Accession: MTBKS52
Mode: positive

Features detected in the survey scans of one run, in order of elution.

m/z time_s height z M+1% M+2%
186.958 468 5.2e1 - - -
154.992 468 1.9e1 - - -
149.960 468 7.1e0 - - -
165.984 468 6.1e0 - - -
130.011 469 1.7e1 - - -
467.271 469 1.6e1 - - -
145.929 469 1.4e1 - - -
102.008 469 1.6e1 - - -
275.196 470 1.2e1 - - -
201.009 470 7.1e0 - - -
157.999 470 2.8e1 - - -
111.977 470 2.2e1 - - -
114.968 473 1.1e1 - - -
115.964 474 1.9e1 - - -
141.958 474 5.7e1 - - -
169.979 475 1.5e1 - - -
680.261 475 1.8e1 - - -
112.957 475 1.7e1 - - -
257.224 476 3.0e1 - - -
236.945 476 6.1e0 - - -
283.240 476 3.0e1 - - -
139.983 476 1.9e1 - - -
117.932 476 8.1e0 - - -
531.282 477 5.3e1 - - -
112.015 477 5.2e1 - - -
130.007 477 1.9e1 - - -
301.250 477 5.8e1 - - -
607.299 477 2.6e1 - - -
608.316 477 1.2e1 - - -
140.956 477 6.1e0 - - -
113.017 478 9.1e0 - - -
158.003 479 2.9e1 - - -
299.233 479 2.9e1 - - -
100.508 479 1.9e1 - - -
171.992 479 1.7e1 - - -
112.516 479 1.1e1 - - -
313.273 479 8.1e0 - - -
126.957 480 8.1e0 - - -
153.979 480 7.0e0 - - -
112.958 481 1.6e1 - - -
102.015 482 1.1e1 - - -
117.935 482 7.1e0 - - -
154.991 484 2.5e1 - - -
111.981 484 2.4e1 - - -
141.961 484 5.2e1 - - -
110.017 484 3.1e1 - - -
102.013 484 1.0e1 - - -
111.515 484 1.0e1 - - -
165.982 484 6.1e0 - - -
116.975 486 7.1e0 - - -
101.505 486 8.1e0 - - -
236.942 488 1.1e1 - - -
130.007 488 1.8e1 - - -
124.959 488 5.9e0 - - -
186.960 489 4.5e1 - - -
154.991 489 2.4e1 - - -
110.518 489 5.1e0 - - -
171.996 490 1.1e1 - - -
303.887 490 7.1e0 - - -
158.002 491 3.3e1 - - -
113.013 491 1.2e1 - - -
140.994 491 1.2e1 - - -
112.520 491 1.0e1 - - -
139.988 492 1.8e1 - - -
111.520 492 1.5e1 - - -
112.960 493 1.8e1 - - -
159.968 494 1.6e1 - - -
208.934 495 5.1e0 - - -
169.977 495 2.5e1 - - -
186.958 496 4.8e1 - - -
124.961 496 6.1e0 - - -
154.990 496 2.2e1 - - -
117.956 496 1.2e1 - - -
467.281 498 1.0e1 - - -
204.970 498 6.1e0 - - -
131.970 498 6.1e0 - - -
228.195 498 5.6e1 - - -
102.009 498 1.8e1 - - -
111.983 499 2.5e1 - - -
130.009 499 1.6e1 - - -
114.970 500 1.1e1 - - -
236.943 500 9.3e0 - - -
186.952 501 4.5e1 - - -
130.006 501 2.0e1 - - -
153.977 501 1.1e1 - - -
258.886 501 6.1e0 - - -
101.069 501 5.1e0 - - -
143.960 502 1.3e1 - - -
113.014 502 9.1e0 - - -
182.982 502 1.6e1 - - -
102.091 503 1.4e1 - - -
139.985 504 2.3e1 - - -
171.995 504 1.9e1 - - -
115.965 504 2.1e1 - - -
100.507 505 1.9e1 - - -
143.040 505 9.1e0 - - -
126.962 506 7.1e0 - - -
185.973 506 6.1e0 - - -
102.124 506 5.1e0 - - -
111.984 507 2.3e1 - - -
142.983 507 9.5e0 - - -
145.927 507 1.2e1 - - -
171.991 508 1.3e1 - - -
110.517 508 5.1e0 - - -
184.984 509 1.6e1 - - -
112.960 509 1.5e1 - - -
102.010 509 1.4e1 - - -
199.980 509 7.1e0 - - -
169.981 510 1.8e1 - - -
236.941 511 7.1e0 - - -
100.010 511 8.1e0 - - -
265.104 512 1.2e1 - - -
143.038 513 7.1e0 - - -
156.971 514 2.0e1 - - -
111.979 514 1.9e1 - - -
117.936 514 9.1e0 - - -
339.281 514 6.1e0 - - -
128.950 514 5.4e1 - - -
157.997 514 2.8e1 - - -
145.927 514 1.4e1 - - -
186.954 515 4.5e1 - - -
115.963 515 1.9e1 - - -
142.963 515 7.2e0 - - -
130.008 516 1.8e1 - - -
102.091 516 9.1e0 - - -
241.884 516 1.2e1 - - -
110.018 517 2.7e1 - - -
111.520 517 1.6e1 - - -
139.989 518 2.1e1 - - -
112.956 518 1.4e1 - - -
432.217 518 1.1e1 - - -
171.984 518 6.8e0 - - -
467.280 519 1.4e1 - - -
112.516 519 1.1e1 - - -
102.016 519 1.1e1 - - -
149.952 519 6.1e0 - - -
116.979 520 1.0e1 - - -
165.979 520 6.1e0 - - -
130.005 520 1.7e1 - - -
169.975 520 1.5e1 - - -
187.957 522 6.1e0 - - -
112.962 522 1.1e1 - - -
127.965 522 6.1e0 - - -
313.273 523 9.1e0 - - -
113.016 523 8.1e0 - - -
184.986 524 1.2e1 - - -
111.520 524 1.1e1 - - -
186.959 524 4.3e1 - - -
128.952 525 4.9e1 - - -
130.009 525 1.8e1 - - -
131.966 525 7.1e0 - - -
467.269 526 1.3e1 - - -
111.982 527 2.5e1 - - -
154.991 527 1.8e1 - - -
156.965 527 1.3e1 - - -
130.005 528 1.3e1 - - -
102.030 528 7.1e0 - - -
114.969 528 1.3e1 - - -
143.963 528 1.2e1 - - -
117.958 528 1.0e1 - - -
100.507 529 1.8e1 - - -
258.880 530 1.2e1 - - -
186.957 530 4.0e1 - - -
449.261 530 1.0e1 - - -
159.966 531 1.3e1 - - -
201.005 531 8.6e0 - - -
117.955 532 8.1e0 - - -
139.020 532 7.1e0 - - -
137.965 532 5.5e0 - - -
102.092 533 9.7e0 - - -
158.000 533 2.3e1 - - -
235.165 534 1.4e1 - - -
102.011 534 1.1e1 - - -
485.278 534 8.1e0 - - -
141.959 535 5.3e1 - - -
137.991 535 7.1e0 - - -
101.069 535 6.8e0 - - -
221.170 535 6.1e0 - - -
143.958 535 1.3e1 - - -
145.935 536 1.6e1 - - -
112.961 536 1.5e1 - - -
485.271 536 7.1e0 - - -
158.003 537 2.5e1 - - -
139.984 537 2.1e1 - - -
117.960 537 1.3e1 - - -
100.008 537 9.1e0 - - -
114.969 537 1.1e1 - - -
142.960 537 1.0e1 - - -
112.514 537 9.1e0 - - -
171.990 540 1.4e1 - - -
113.013 540 7.1e0 - - -
110.019 540 2.6e1 - - -
100.013 540 7.1e0 - - -
275.884 540 6.1e0 - - -
297.250 541 2.4e1 - - -
280.230 541 9.1e0 - - -
130.008 541 1.9e1 - - -
143.963 541 1.4e1 - - -
156.961 541 8.1e0 - - -
117.931 542 5.3e0 - - -
186.959 543 4.6e1 - - -
111.518 543 1.7e1 - - -
145.931 543 1.7e1 - - -
467.278 544 1.6e1 - - -
154.988 544 1.5e1 - - -
100.013 545 6.1e0 - - -
100.508 546 2.2e1 - - -
126.962 546 7.1e0 - - -
491.091 547 1.0e1 - - -
117.956 547 8.2e0 - - -
245.990 547 6.0e0 - - -
489.232 547 4.1e1 - - -
147.065 547 2.3e1 - - -
102.090 547 1.6e1 - - -
263.087 547 1.4e1 - - -
102.014 547 1.2e1 - - -
145.045 547 8.0e0 - - -
369.167 548 5.6e1 - - -
487.100 548 3.5e1 - - -
119.048 548 1.2e1 - - -
425.137 548 5.7e1 - - -
323.044 548 1.8e1 - - -
530.077 548 9.1e0 - - -
241.884 550 1.9e1 - - -
112.516 550 1.0e1 - - -
116.976 551 5.5e0 - - -
158.004 551 3.1e1 - - -
115.963 551 1.9e1 - - -
145.925 551 1.0e1 - - -
141.957 552 4.9e1 - - -
130.006 552 1.6e1 - - -
186.956 552 5.5e1 - - -
130.011 552 2.0e1 - - -
113.012 552 1.1e1 - - -
128.950 554 5.3e1 - - -
100.508 555 2.0e1 - - -
115.964 555 1.7e1 - - -
100.009 556 9.1e0 - - -
387.175 556 4.6e1 - - -
158.000 556 2.2e1 - - -
182.975 556 1.8e1 - - -
126.961 556 6.1e0 - - -
184.989 557 1.8e1 - - -
143.955 557 1.4e1 - - -
169.977 557 1.4e1 - - -
112.521 557 7.1e0 - - -
105.066 557 6.1e0 - - -
184.976 559 1.4e1 - - -
303.879 559 9.1e0 - - -
139.017 559 7.1e0 - - -
117.941 560 1.2e1 - - -
112.516 560 1.0e1 - - -
171.988 560 1.9e1 - - -
102.015 560 1.3e1 - - -
156.965 560 8.1e0 - - -
124.958 561 6.6e0 - - -
139.985 562 2.4e1 - - -
141.960 562 5.3e1 - - -
117.963 563 1.0e1 - - -
201.005 563 8.1e0 - - -
182.973 564 2.0e1 - - -
186.956 566 4.6e1 - - -
111.523 566 1.6e1 - - -
149.955 566 1.1e1 - - -
158.002 566 2.8e1 - - -
144.977 567 7.1e0 - - -
128.954 568 5.2e1 - - -
111.517 568 1.6e1 - - -
154.990 569 2.2e1 - - -
111.980 569 1.8e1 - - -
153.980 570 7.1e0 - - -
171.991 570 8.1e0 - - -
102.090 571 9.1e0 - - -
125.974 571 5.6e0 - - -
114.961 571 6.1e0 - - -
110.017 572 3.3e1 - - -
140.991 572 1.2e1 - - -
100.013 572 7.1e0 - - -
126.962 572 7.1e0 - - -
154.961 572 5.6e0 - - -
143.961 573 2.2e1 - - -
115.967 574 1.8e1 - - -
145.927 574 9.8e0 - - -
275.196 575 1.9e1 - - -
125.979 575 6.1e0 - - -
124.964 575 6.1e0 - - -
130.010 577 1.9e1 - - -
169.978 578 1.5e1 - - -
113.015 578 1.0e1 - - -
130.969 579 4.3e1 - - -
157.999 579 2.4e1 - - -
111.519 579 2.1e1 - - -
100.010 580 7.1e0 - - -
100.508 582 2.6e1 - - -
113.011 582 1.4e1 - - -
112.961 583 1.7e1 - - -
130.965 584 4.4e1 - - -
139.016 585 1.0e1 - - -
165.981 585 6.1e0 - - -
241.881 586 1.7e1 - - -
101.506 586 5.1e0 - - -
158.003 586 3.0e1 - - -
100.010 586 8.1e0 - - -
102.088 586 6.1e0 - - -
114.970 587 1.0e1 - - -
143.959 587 1.8e1 - - -
101.071 587 9.1e0 - - -
112.517 588 1.4e1 - - -
213.894 588 6.1e0 - - -
113.015 588 1.1e1 - - -
141.961 589 5.1e1 - - -
114.974 589 1.2e1 - - -
115.967 589 1.9e1 - - -
156.967 589 1.2e1 - - -
417.222 589 7.1e0 - - -
124.956 589 6.1e0 - - -
159.971 590 1.4e1 - - -
128.951 590 4.6e1 - - -
110.015 591 3.0e1 - - -
138.974 591 6.1e0 - - -
100.510 592 2.1e1 - - -
169.978 592 1.9e1 - - -
143.962 592 1.3e1 - - -
143.037 592 6.7e0 - - -
111.983 593 2.7e1 - - -
110.017 593 2.7e1 - - -
157.999 593 2.4e1 - - -
137.983 593 7.1e0 - - -
156.990 593 7.1e0 - - -
183.077 594 4.4e1 - - -
117.961 594 1.1e1 - - -
130.967 595 4.3e1 - - -
153.979 595 6.9e0 - - -
142.970 595 1.0e1 - - -
130.005 596 1.8e1 - - -
100.508 597 2.3e1 - - -
110.522 597 7.1e0 - - -
241.876 598 1.7e1 - - -
182.982 599 1.6e1 - - -
112.965 599 1.5e1 - - -
156.980 599 1.2e1 - - -
113.015 599 1.2e1 - - -
130.963 600 3.3e1 - - -
158.001 600 2.7e1 - - -
112.517 600 1.4e1 - - -
128.949 600 4.1e1 - - -
186.958 600 4.1e1 - - -
145.953 601 6.6e0 - - -
258.884 601 1.7e1 - - -
110.017 602 3.1e1 - - -
111.981 602 3.0e1 - - -
200.999 602 7.3e0 - - -
142.955 602 5.6e0 - - -
169.979 602 1.9e1 - - -
141.959 603 5.3e1 - - -
110.514 603 5.2e0 - - -
139.983 604 2.8e1 - - -
144.985 604 7.1e0 - - -
182.971 604 1.9e1 - - -
155.000 604 1.2e1 - - -
417.228 604 8.1e0 - - -
279.231 605 1.0e1 - - -
447.262 605 2.3e1 - - -
143.955 605 1.9e1 - - -
446.249 606 4.1e1 - - -
115.966 606 2.2e1 - - -
241.883 606 1.7e1 - - -
130.008 606 1.5e1 - - -
111.519 606 2.8e1 - - -
139.989 608 2.8e1 - - -
112.517 608 1.6e1 - - -
101.069 608 5.1e0 - - -
111.981 609 1.4e1 - - -
149.956 609 7.1e0 - - -
144.987 609 5.8e0 - - -
154.995 610 2.2e1 - - -
111.520 610 1.9e1 - - -
141.957 611 4.7e1 - - -
102.018 611 1.3e1 - - -
347.295 611 1.1e1 1 27 -
100.008 611 7.8e0 - - -
186.979 612 2.0e1 - - -
112.513 612 1.2e1 - - -
145.926 612 6.1e0 - - -
140.998 613 1.5e1 - - -
113.014 613 1.2e1 - - -
182.977 614 1.8e1 - - -
241.882 615 1.6e1 - - -
171.995 615 1.1e1 - - -
117.958 615 8.1e0 - - -
128.951 615 4.5e1 - - -
102.010 615 1.0e1 - - -
111.982 616 1.8e1 - - -
390.322 617 3.5e1 - - -
381.257 617 1.9e1 - - -
382.250 617 9.1e0 - - -
404.331 617 5.5e1 - - -
346.291 617 5.1e1 - - -
337.235 617 3.3e1 - - -
390.313 618 4.0e1 - - -
